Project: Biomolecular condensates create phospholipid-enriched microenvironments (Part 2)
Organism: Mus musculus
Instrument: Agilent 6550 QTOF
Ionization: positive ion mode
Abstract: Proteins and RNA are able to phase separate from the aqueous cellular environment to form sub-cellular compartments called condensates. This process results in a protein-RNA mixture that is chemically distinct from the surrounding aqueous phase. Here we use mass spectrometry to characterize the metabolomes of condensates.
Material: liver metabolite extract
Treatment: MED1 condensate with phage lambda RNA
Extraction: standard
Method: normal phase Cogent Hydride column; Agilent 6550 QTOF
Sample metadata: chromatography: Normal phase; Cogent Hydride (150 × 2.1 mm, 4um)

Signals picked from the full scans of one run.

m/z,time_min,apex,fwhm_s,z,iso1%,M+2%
269.2,0.67,8.3e4,10,1,29,-
353.2,0.67,7.4e4,43,-,-,-
201.1,0.71,4.5e5,17,1,17,2
313.2,0.72,6.1e4,20,-,-,-
257.2,0.72,5.9e4,18,-,-,-
313.3,0.74,9.1e4,12,-,-,-
299.2,0.74,8.5e4,24,1,19,-
297.2,0.74,7.7e4,17,-,-,-
271.2,0.74,7.0e4,43,-,-,-
327.3,0.74,6.8e4,13,-,-,-
271.2,0.74,6.8e4,8,-,-,-
61.0,0.74,5.7e4,17,-,-,-
269.2,0.76,1.1e5,35,1,21,-
255.2,0.76,8.3e4,16,1,25,-
297.3,0.76,7.7e4,10,-,-,-
292.1,0.77,1.7e5,7,-,-,-
213.2,0.77,6.8e4,43,1,17,-
331.1,0.79,7.9e4,17,-,-,-
131.1,0.79,5.9e4,7,-,-,-
355.3,0.79,5.0e4,15,1,18,-
89.1,0.81,2.1e5,16,-,-,-
255.2,0.81,9.8e4,23,-,-,-
649.1,0.82,1.0e6,5,-,-,-
650.1,0.84,8.1e5,5,1,53,6
395.1,0.84,3.7e5,5,1,21,-
557.1,0.84,5.4e4,5,1,55,-
1004.2,0.84,5.2e4,4,1,48,-
311.3,0.85,5.9e4,43,-,-,-
674.3,0.89,5.3e4,14,1,35,-
60.0,0.91,1.2e5,51,-,-,-
660.3,0.91,7.9e4,17,1,33,12
491.3,0.91,7.0e4,14,1,31,-
335.0,0.91,5.3e4,11,-,-,-
257.2,0.92,5.7e4,15,-,-,-
415.2,0.95,1.1e5,42,1,31,-
646.3,0.95,8.3e4,18,-,-,-
380.3,0.97,5.4e4,15,-,-,-
432.2,0.97,5.0e4,33,-,-,-
355.3,0.99,5.7e4,11,1,27,-
460.3,0.99,5.4e4,13,1,27,-
654.3,1.00,2.1e5,21,1,39,-
297.2,1.00,8.0e4,30,1,23,-
264.1,1.02,8.8e4,41,1,23,-
327.3,1.02,7.8e4,12,-,-,-
637.3,1.02,7.4e4,24,-,-,-
344.2,1.02,5.2e4,17,1,33,-
313.3,1.04,1.0e5,15,1,20,-
299.3,1.04,9.0e4,12,-,-,-
424.4,1.04,6.3e4,14,1,37,26
311.3,1.09,5.8e4,43,-,-,-
241.2,1.10,1.1e5,43,1,20,-
297.2,1.10,8.6e4,7,1,29,-
468.4,1.10,6.4e4,12,1,31,-
213.1,1.10,6.1e4,42,-,-,-
343.3,1.10,5.7e4,35,-,-,-
269.2,1.12,1.3e5,14,1,22,-
255.2,1.12,1.1e5,20,1,19,-
391.3,1.12,7.0e4,37,-,-,-
313.3,1.14,1.2e5,12,-,-,-
285.2,1.14,1.0e5,40,1,17,-
299.3,1.14,1.0e5,11,-,-,-
283.3,1.14,9.1e4,37,-,-,-
297.3,1.14,8.9e4,20,1,28,-
327.3,1.14,8.7e4,7,1,17,-
341.3,1.14,8.4e4,37,1,18,-
271.2,1.14,8.2e4,31,-,-,-
276.2,1.14,7.6e4,22,-,-,-
301.2,1.14,6.9e4,41,1,15,15
355.3,1.14,6.8e4,16,1,20,-
315.3,1.14,6.6e4,42,1,22,-
329.3,1.14,5.8e4,36,-,-,-
257.2,1.14,5.7e4,20,-,-,-
338.3,1.14,5.5e4,23,-,-,-
287.2,1.14,5.3e4,20,1,18,18
369.3,1.14,5.1e4,24,1,27,-
251.0,1.15,7.0e5,11,1,2,6
59.1,1.15,7.9e4,21,-,-,-
504.3,1.17,1.1e6,3,-,-,-
512.4,1.17,6.5e4,7,1,30,-
505.3,1.19,7.6e5,4,1,18,-
487.3,1.19,4.6e5,4,1,31,-
545.4,1.19,1.5e5,3,1,38,-
492.3,1.19,1.3e5,4,1,31,-
475.3,1.19,1.3e5,4,1,32,-
556.4,1.19,6.8e4,5,-,-,-
377.2,1.19,5.0e4,5,-,-,-
496.3,1.22,1.5e5,5,1,29,19
241.2,1.24,8.7e4,42,1,26,-
255.2,1.24,8.4e4,26,-,-,-
331.1,1.24,8.4e4,5,-,-,-
297.3,1.24,8.3e4,6,-,-,-
283.2,1.24,7.8e4,43,1,22,-
227.2,1.24,7.6e4,43,1,21,-
341.3,1.24,7.3e4,5,-,-,-
285.2,1.24,7.1e4,43,-,-,-
89.1,1.24,6.8e4,18,-,-,-
315.1,1.24,6.4e4,5,-,-,-
257.2,1.24,6.3e4,25,1,22,-
243.2,1.24,5.5e4,42,1,26,-
195.1,1.24,5.1e4,44,-,-,-
131.1,1.24,5.1e4,23,-,-,-
329.3,1.24,5.0e4,6,1,23,-
432.2,1.24,5.0e4,9,-,-,-
792.6,1.27,1.2e5,6,1,61,19
853.4,1.27,7.5e4,5,1,56,16
901.3,1.27,6.8e4,7,-,-,-
869.4,1.28,2.7e6,7,1,58,17
927.4,1.28,1.4e5,8,1,61,19
801.6,1.28,9.6e4,7,1,56,-
663.5,1.30,3.8e6,6,1,45,10
1345.1,1.30,1.4e5,4,-,-,-
1345.6,1.30,1.3e5,5,1,28,-
1344.6,1.30,8.1e4,5,-,-,-
885.4,1.32,2.9e6,8,1,58,17
902.4,1.32,7.5e5,7,1,60,17
721.5,1.32,2.2e5,8,1,47,13
680.5,1.32,2.1e5,7,1,45,11
647.5,1.32,1.2e5,9,1,49,11
943.4,1.33,8.6e4,9,1,63,20
655.3,1.33,7.2e4,7,-,-,-
1177.5,1.33,5.5e4,9,-,-,-
473.3,1.35,8.4e4,5,1,43,-
604.4,1.35,5.5e4,6,1,38,-
420.3,1.37,1.1e6,5,1,23,2
171.1,1.37,1.3e5,6,1,12,-
442.3,1.37,8.2e4,5,1,27,-
403.3,1.37,6.4e4,4,1,33,-
434.3,1.37,6.1e4,4,-,-,-
149.0,1.38,1.4e5,6,-,-,-
579.5,1.38,1.1e5,4,-,-,-
313.1,1.38,1.0e5,5,1,22,-
327.1,1.38,1.0e5,5,-,-,-
163.1,1.38,7.8e4,5,-,-,-
438.3,1.38,7.5e4,4,-,-,-
512.4,1.38,7.0e4,5,-,-,-
325.3,1.38,6.2e4,6,-,-,-
339.3,1.38,5.5e4,6,1,28,-
561.5,1.38,5.2e4,5,-,-,-
502.3,1.40,1.3e6,4,1,31,7
485.3,1.40,1.2e6,4,1,5,6
486.3,1.40,3.6e5,4,1,20,-
543.3,1.40,2.2e5,4,1,35,-
392.3,1.40,1.3e5,5,-,-,-
405.1,1.40,8.3e4,5,1,30,18
337.2,1.40,6.6e4,4,-,-,-
530.4,1.40,5.7e4,7,1,39,18
452.3,1.42,5.4e5,5,1,24,4
456.3,1.42,2.3e5,5,1,30,-
249.2,1.42,7.3e4,5,-,-,-
358.3,1.42,5.0e4,6,-,-,-
393.3,1.43,1.4e7,6,1,23,3
376.3,1.43,6.2e6,6,1,21,3
751.5,1.43,3.7e5,5,1,47,13
434.3,1.43,2.1e5,7,1,28,-
768.5,1.43,1.1e5,5,1,45,-
366.4,1.43,1.1e5,5,1,25,-
228.2,1.45,7.5e5,3,1,15,-
209.2,1.45,1.8e5,4,1,16,28
198.2,1.45,1.1e5,4,-,-,-
444.4,1.45,9.6e4,3,-,-,-
334.2,1.45,8.0e4,6,1,25,-
169.2,1.45,7.4e4,5,-,-,-
267.2,1.45,6.5e4,4,-,-,-
193.2,1.45,5.3e4,6,-,-,-
295.2,1.45,5.0e4,8,-,-,-
338.3,1.47,7.3e6,7,1,20,3
226.2,1.47,1.3e6,5,1,15,-
675.7,1.47,7.9e5,7,1,49,13
244.2,1.47,4.6e5,7,1,15,-
208.2,1.47,2.0e5,7,-,-,-
399.3,1.47,1.9e5,6,-,-,-
191.1,1.47,9.2e4,7,-,-,-
270.2,1.47,8.1e4,4,-,-,-
173.1,1.47,7.1e4,7,-,-,-
771.6,1.47,6.3e4,3,-,-,-
214.2,1.47,6.3e4,8,-,-,-
334.3,1.47,6.3e4,3,1,33,-
337.3,1.47,5.7e4,6,-,-,-
368.3,1.47,5.5e4,6,-,-,-
254.2,1.47,5.3e4,7,-,-,-
269.2,1.48,4.4e5,6,1,19,-
310.3,1.48,2.4e5,7,1,12,14
255.2,1.48,2.2e5,6,1,19,-
302.2,1.48,1.2e5,7,1,21,12
352.3,1.50,7.2e5,4,1,24,23
370.3,1.50,4.0e5,6,-,-,-
415.2,1.50,1.4e5,9,1,11,-
356.3,1.50,1.1e5,3,1,28,-
368.3,1.50,9.2e4,9,-,-,-
432.2,1.50,7.6e4,9,1,29,-
267.2,1.50,5.4e4,9,-,-,-
387.2,1.52,8.0e5,5,1,23,4
336.3,1.52,7.2e5,5,1,24,-
404.2,1.52,3.6e5,5,1,25,5
333.3,1.52,2.0e5,3,-,-,-
396.2,1.52,1.6e5,5,1,26,8
445.2,1.52,8.3e4,6,1,34,-
287.1,1.52,6.3e4,5,-,-,-
308.1,1.52,6.2e4,6,1,30,-
428.3,1.52,5.7e4,5,1,30,24
